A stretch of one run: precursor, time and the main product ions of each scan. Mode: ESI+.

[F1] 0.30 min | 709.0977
Mass	Abund
622.0292	999
88.0761	229
623.0321	159
365.1061	145

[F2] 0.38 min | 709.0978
Mass	Abund
622.0280	999
88.0759	174
623.0369	131

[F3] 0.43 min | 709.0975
Mass	Abund
622.0301	999
88.0759	157
623.0317	130
540.0092	46

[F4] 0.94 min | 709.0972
Mass	Abund
622.0282	999
88.0758	194
623.0299	190
602.0273	85

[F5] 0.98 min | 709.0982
Mass	Abund
622.0278	999
88.0769	195
623.0369	133
705.9709	40

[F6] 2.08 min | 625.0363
Mass	Abund
622.0287	999
623.0310	196
540.0060	117
477.9896	43

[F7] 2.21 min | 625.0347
Mass	Abund
622.0290	999
623.0319	202
540.0060	120
477.9904	46

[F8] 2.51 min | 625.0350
Mass	Abund
622.0286	999
623.0311	205
540.0059	117
477.9891	42

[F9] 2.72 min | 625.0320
Mass	Abund
622.0286	999
623.0314	208
540.0059	120
477.9891	46
558.0169	40

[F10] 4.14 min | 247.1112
Mass	Abund
130.0316	999
86.0060	305
172.1304	132
169.0847	62
131.0338	54
98.0973	51
87.0100	48

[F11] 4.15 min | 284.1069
Mass	Abund
197.0381	999
169.0422	412
198.0388	132
141.0106	103
226.2190	88
109.1020	84
137.0957	72
209.1318	64
200.1990	63
171.0377	59
107.0848	55

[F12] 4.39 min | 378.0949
Mass	Abund
153.1015	999
152.0947	894
183.1124	476
165.1028	370
211.1077	361
181.0972	319
212.1145	285
194.1053	126
154.1046	69
124.0767	58
151.0903	55
193.0957	54
137.0703	47
135.0919	41
191.0683	41

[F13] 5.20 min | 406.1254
Mass	Abund
210.1001	999
209.1290	820
165.1018	801
164.0942	712
194.1042	479
182.1048	466
239.1405	454
180.0891	274
183.1116	263
240.1468	192
193.0976	180
211.1054	156
210.1325	147
181.0951	97
153.1015	95
152.0957	95
387.2034	95
123.0400	83
369.1941	82
351.1877	79
211.1441	71
195.0677	66

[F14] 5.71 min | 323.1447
Mass	Abund
130.0324	999
86.0051	140
131.0341	111
265.1033	99
95.0865	72
88.0012	52
237.1115	48
101.0592	42
109.1013	42
88.0211	41
323.1460	41

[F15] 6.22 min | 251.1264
Mass	Abund
179.9938	999
207.9870	183
136.0224	174
167.9953	53
166.9859	40

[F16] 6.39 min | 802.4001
Mass	Abund
337.2739	999
338.2783	194
220.0374	181
123.0408	116
556.3042	89
279.1205	71
209.0804	71
351.1803	71
137.0583	65
369.1852	63
255.1243	62
251.1237	60
268.0620	59
211.0957	54
197.0779	54
221.0389	52
557.3162	50
267.1230	49
253.1013	47
223.0922	47
181.0875	46
337.2345	45

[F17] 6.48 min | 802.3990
Mass	Abund
556.3026	999
337.2731	977
557.3079	378
338.2773	257
538.2936	215
586.3148	161
188.0935	137
152.0705	134
220.0373	110
539.2974	106
604.3235	103
140.0723	84
766.3790	79
294.0746	78
170.0797	75
478.2899	70
122.0597	64
587.3200	63
558.3115	55
197.0795	52
209.0788	51
350.1448	45

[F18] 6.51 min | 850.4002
Mass	Abund
604.3056	999
385.2739	973
605.3049	381
386.2781	250
634.3112	191
152.0699	186
586.2912	159
220.0383	150
587.2935	142
652.3281	135
140.0707	119
188.0940	118
606.3231	102
350.1434	78
616.3036	74
123.0425	72
814.3720	72
170.0808	69
181.0842	67
653.3384	66
206.1008	62
271.1201	60

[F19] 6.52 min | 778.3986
Mass	Abund
313.2739	999
220.0373	240
314.2775	202
184.0732	187
532.3050	76
268.0602	51

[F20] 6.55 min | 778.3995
Mass	Abund
313.2740	999
184.0739	519
314.2793	245
220.0380	164
532.3073	91
268.0614	43
197.0763	41
123.0425	41

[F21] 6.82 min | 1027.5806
Mass	Abund
520.3408	999
542.3217	607
521.3428	493
184.0735	414
104.1067	228
522.3476	222
543.3259	164
483.2473	161
508.3418	88
526.2962	82
185.0758	80
502.2888	79
523.3477	55
385.2762	46
502.3243	43

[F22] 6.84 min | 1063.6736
Mass	Abund
520.3411	999
544.3411	955
184.0739	416
1063.6744	322
521.3444	291
545.3444	287
104.1075	253
542.3231	127
522.3467	55
546.3474	53
502.3303	51
526.3298	46
483.2501	43

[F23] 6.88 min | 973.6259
Mass	Abund
520.3402	999
521.3444	325
184.0733	198
104.1077	124
522.3471	62
542.3221	54
502.3295	46

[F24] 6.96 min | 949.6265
Mass	Abund
184.0737	999
496.3408	735
497.3444	193
185.0770	62

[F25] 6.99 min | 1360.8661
Mass	Abund
454.2940	999
455.2971	244
313.2748	220
436.2826	163
314.2770	42

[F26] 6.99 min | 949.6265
Mass	Abund
184.0736	999
496.3402	687
497.3455	180
185.0770	64
498.2583	40

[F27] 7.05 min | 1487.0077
Mass	Abund
496.3412	999
991.6740	695
992.6774	357
497.3447	263
993.6804	113
184.0737	70
104.1073	61
498.3472	43

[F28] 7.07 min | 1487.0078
Mass	Abund
496.3411	999
991.6730	563
992.6779	313
497.3457	243
184.0738	102
518.3236	102
104.1074	100
993.6799	85
498.3458	48
1013.6597	47
599.4411	41

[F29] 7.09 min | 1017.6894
Mass	Abund
184.0737	999
496.3410	840
522.3569	602
1017.6896	348
497.3447	221
523.3601	175
104.1074	106
518.3233	57
185.0771	56
478.3314	44

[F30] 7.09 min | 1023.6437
Mass	Abund
496.3406	999
184.0739	761
497.3448	411
104.1074	211
498.3477	195
523.3593	175
518.3225	166
522.3568	145
1019.6942	140
544.3373	137
524.3638	124
185.0765	120
1020.6982	95
545.3432	62
186.0790	61
459.2500	54
478.3300	46
485.2642	44
519.3262	42
499.3492	40

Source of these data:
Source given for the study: food metagenome
Mass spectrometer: maXis
Material: food and beverage
Extract: ethanol
Method: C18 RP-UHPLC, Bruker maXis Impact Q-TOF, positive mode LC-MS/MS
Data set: Global Foodomics dataset 3500
MassIVE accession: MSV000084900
